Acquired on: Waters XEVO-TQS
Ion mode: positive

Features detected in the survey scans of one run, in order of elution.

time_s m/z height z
13 116.327 1.8e6 -
15 349.025 3.7e7 -
15 348.833 3.6e7 -
15 348.961 3.1e7 -
15 116.135 2.2e6 -
15 189.138 1.6e6 -
17 198.743 2.2e6 -
17 145.785 1.6e6 -
17 86.291 1.4e6 -
19 128.622 6.6e6 -
19 128.942 6.1e6 -
19 128.814 6.0e6 -
19 129.071 5.9e6 -
19 128.686 5.8e6 -
19 128.430 2.5e6 -
19 147.898 2.4e6 -
19 179.212 2.2e6 -
19 147.834 1.6e6 -
23 132.977 1.8e6 -
25 137.139 1.8e7 -
25 131.440 7.1e6 -
25 85.843 2.9e6 -
25 173.833 2.5e6 -
25 117.543 2.1e6 -
25 119.208 2.0e6 -
25 234.859 1.9e6 -
25 178.636 1.7e6 -
28 149.563 2.0e6 -
30 116.839 3.6e6 -
30 222.628 2.2e6 -
30 74.956 2.1e6 -
30 116.263 2.0e6 -
30 132.913 1.4e6 -
32 293.064 2.0e6 -
32 177.547 1.8e6 -
34 127.918 2.6e6 -
34 292.744 2.1e6 -
34 178.956 1.8e6 -
34 100.637 1.8e6 -
34 70.153 1.6e6 -
